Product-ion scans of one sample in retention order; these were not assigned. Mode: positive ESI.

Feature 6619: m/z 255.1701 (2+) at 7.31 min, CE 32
81.070(23)
83.086(20)
111.079(22)
114.102(45)
128.107(19)
215.167(38)
225.043(20)
237.161(100)
237.662(21)
240.936(43)
241.036(25)
246.165(41)
255.172(53)
302.805(26)

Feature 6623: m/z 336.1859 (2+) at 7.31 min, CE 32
110.072(44)
119.049(8)
136.076(100)
156.077(65)
299.200(8)
301.130(8)
309.173(14)
313.184(7)
318.174(25)
318.677(8)
319.140(28)
444.284(13)
462.295(11)
472.277(8)

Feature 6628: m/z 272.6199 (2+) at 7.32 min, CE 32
85.028(44)
110.072(52)
156.077(100)
202.913(38)
213.113(25)
220.883(23)
230.908(25)
254.612(42)
257.905(19)
258.901(98)
263.617(26)
329.108(22)
371.153(26)
454.166(25)

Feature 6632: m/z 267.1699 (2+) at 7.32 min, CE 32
81.070(29)
110.070(35)
120.081(100)
125.920(27)
188.674(25)
208.225(27)
209.077(33)
227.168(29)
236.171(50)
249.161(77)
258.164(60)
306.918(28)
421.693(31)
449.817(26)

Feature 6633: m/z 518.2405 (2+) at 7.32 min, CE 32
84.044(70)
86.097(60)
110.071(99)
120.081(100)
129.102(52)
157.061(87)
175.072(52)
188.070(59)
203.066(83)
205.097(49)
509.234(50)
603.330(90)
732.362(53)
833.418(61)

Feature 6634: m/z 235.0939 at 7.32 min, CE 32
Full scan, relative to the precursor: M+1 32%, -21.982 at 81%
84.960(23)
89.932(16)
116.008(17)
130.982(20)
147.049(45)
174.993(22)
179.106(25)
189.044(23)
207.055(26)
220.986(25)
235.095(100)

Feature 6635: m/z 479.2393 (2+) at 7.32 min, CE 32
81.070(21)
84.081(20)
99.080(14)
130.086(12)
149.120(25)
162.128(14)
199.111(9)
234.148(28)
236.153(28)
318.206(81)
350.233(12)
363.228(100)
434.289(50)
461.299(16)

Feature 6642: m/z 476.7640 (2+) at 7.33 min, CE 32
84.044(38)
86.096(100)
101.071(28)
110.071(31)
129.066(14)
132.102(19)
223.155(26)
245.186(14)
251.150(29)
281.641(18)
299.159(16)
354.674(19)
580.285(16)
708.342(39)

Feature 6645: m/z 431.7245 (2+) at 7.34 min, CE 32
70.065(59)
74.060(11)
110.071(12)
120.065(31)
120.081(100)
249.122(14)
255.109(14)
267.134(17)
272.137(19)
284.665(16)
386.180(56)
422.720(15)
568.315(14)
596.317(35)

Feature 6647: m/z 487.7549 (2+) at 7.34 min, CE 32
84.081(11)
86.096(24)
110.071(100)
129.102(14)
156.077(46)
201.123(37)
223.155(15)
251.151(12)
442.270(39)
487.756(52)
572.998(34)
573.327(22)
573.652(8)
724.362(18)

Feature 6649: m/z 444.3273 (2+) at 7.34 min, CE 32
69.070(12)
84.081(47)
98.096(18)
110.071(18)
112.112(70)
129.139(20)
187.107(12)
268.215(11)
299.199(11)
426.311(28)
426.813(30)
434.819(45)
435.319(100)
435.822(56)

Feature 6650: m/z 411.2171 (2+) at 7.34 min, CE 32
60.045(9)
84.044(74)
86.096(100)
101.071(37)
110.071(79)
129.065(15)
223.154(25)
251.150(37)
281.640(20)
290.647(11)
299.160(15)
452.225(15)
469.253(9)
708.333(13)

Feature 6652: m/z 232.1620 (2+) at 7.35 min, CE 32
85.028(86)
143.070(62)
165.114(28)
173.050(29)
173.082(27)
174.124(20)
183.913(100)
199.944(24)
200.154(29)
201.045(35)
201.926(25)
217.955(51)
219.024(20)
224.182(21)

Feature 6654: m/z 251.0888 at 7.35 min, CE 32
98.985(4)
110.073(5)
146.976(4)
174.954(8)
188.970(36)
192.965(6)
193.084(51)
204.967(5)
206.980(58)
215.796(5)
218.980(28)
236.992(38)
251.088(100)

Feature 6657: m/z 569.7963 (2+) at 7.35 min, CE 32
84.044(100)
86.096(66)
101.071(49)
102.055(28)
110.071(49)
130.050(31)
136.076(79)
147.077(26)
148.060(33)
258.107(30)
259.091(32)
367.210(33)
480.293(49)
792.432(44)

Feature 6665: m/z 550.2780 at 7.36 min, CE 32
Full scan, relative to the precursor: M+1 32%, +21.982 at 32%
69.070(3)
84.044(2)
86.096(3)
110.071(4)
248.164(5)
266.174(4)
360.253(9)
378.263(26)
396.275(100)
458.235(7)
476.235(5)
532.268(7)
550.278(84)

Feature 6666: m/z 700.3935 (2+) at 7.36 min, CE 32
101.071(63)
129.102(78)
130.050(28)
147.077(51)
185.165(100)
213.160(44)
226.119(44)
231.098(33)
243.144(41)
275.171(49)
389.215(60)
488.288(50)
700.388(36)
1059.564(30)

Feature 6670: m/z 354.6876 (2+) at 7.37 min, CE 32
84.044(16)
86.096(28)
110.072(67)
112.112(38)
114.056(21)
148.111(9)
156.077(100)
158.092(9)
209.128(15)
227.139(86)
269.159(10)
288.191(25)
341.231(9)
454.242(11)

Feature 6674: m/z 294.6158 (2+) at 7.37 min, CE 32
190.873(39)
208.881(59)
218.869(46)
235.095(46)
236.878(88)
248.592(100)
248.901(48)
250.892(94)
254.889(41)
257.597(57)
262.896(25)
268.902(62)
279.918(26)
285.610(24)

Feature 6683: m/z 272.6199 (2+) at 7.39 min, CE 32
85.028(100)
111.081(28)
129.091(13)
156.077(7)
202.911(19)
203.881(6)
213.112(64)
218.868(7)
220.884(8)
230.906(11)
254.611(6)
257.905(7)
258.901(37)
263.614(7)

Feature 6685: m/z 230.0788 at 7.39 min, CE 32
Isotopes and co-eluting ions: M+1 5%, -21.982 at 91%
117.074(5)
170.922(6)
205.936(6)
230.078(100)

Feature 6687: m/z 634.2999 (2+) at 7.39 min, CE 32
110.072(64)
113.071(11)
120.081(14)
129.102(11)
136.075(7)
212.140(33)
240.135(23)
603.293(7)
612.306(100)
612.803(53)
756.362(8)
885.409(13)
984.473(21)
985.473(8)

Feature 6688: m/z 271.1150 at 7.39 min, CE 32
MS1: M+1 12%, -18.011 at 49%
84.960(16)
129.071(12)
145.104(11)
157.102(11)
169.103(20)
197.079(48)
200.919(12)
211.151(32)
213.127(12)
225.164(13)
235.153(13)
253.158(22)
256.910(31)
271.116(100)

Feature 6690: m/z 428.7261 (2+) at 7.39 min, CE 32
84.044(49)
101.071(14)
102.055(19)
110.072(18)
130.050(16)
136.077(46)
159.118(15)
249.102(14)
268.193(41)
378.265(13)
396.274(100)
397.283(18)
428.725(17)
444.282(13)

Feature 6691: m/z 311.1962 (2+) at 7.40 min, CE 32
86.097(100)
110.072(52)
156.077(79)
206.866(17)
208.884(23)
218.867(31)
269.163(32)
284.179(17)
284.882(23)
288.193(21)
293.187(23)
296.918(56)
472.284(29)
490.265(17)

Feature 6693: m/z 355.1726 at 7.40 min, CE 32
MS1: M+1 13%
110.073(4)
156.079(6)
302.780(4)
340.197(5)
341.235(5)
355.168(100)

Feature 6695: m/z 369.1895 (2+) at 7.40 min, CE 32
60.111(78)
65.981(67)
95.563(92)
105.070(84)
109.100(93)
127.155(88)
161.134(88)
175.554(86)
261.949(80)
302.792(100)
361.406(98)

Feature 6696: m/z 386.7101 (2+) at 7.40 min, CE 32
57.976(24)
64.139(25)
74.060(100)
84.045(28)
110.071(43)
117.922(21)
124.745(23)
136.077(48)
156.077(56)
221.196(27)
245.190(32)
267.523(32)
368.697(47)
386.715(32)

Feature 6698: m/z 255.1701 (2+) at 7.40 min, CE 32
55.054(26)
81.070(27)
84.960(35)
114.103(62)
168.124(26)
215.166(46)
223.062(34)
225.044(57)
227.020(27)
237.161(100)
240.936(89)
241.039(79)
241.951(29)
246.169(28)

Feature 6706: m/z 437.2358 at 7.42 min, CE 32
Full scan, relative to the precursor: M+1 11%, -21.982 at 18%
70.065(1)
81.069(1)
110.071(1)
419.258(1)
437.236(100)

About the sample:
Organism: Homo sapiens
Instrument: Thermo Q Exactive HF-X Orbitrap
Preparation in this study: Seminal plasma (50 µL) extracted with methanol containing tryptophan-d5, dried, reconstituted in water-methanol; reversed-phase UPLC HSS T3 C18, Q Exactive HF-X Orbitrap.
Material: seminal plasma
Birth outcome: Not-live birth
Clinical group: normal semen quality
Sample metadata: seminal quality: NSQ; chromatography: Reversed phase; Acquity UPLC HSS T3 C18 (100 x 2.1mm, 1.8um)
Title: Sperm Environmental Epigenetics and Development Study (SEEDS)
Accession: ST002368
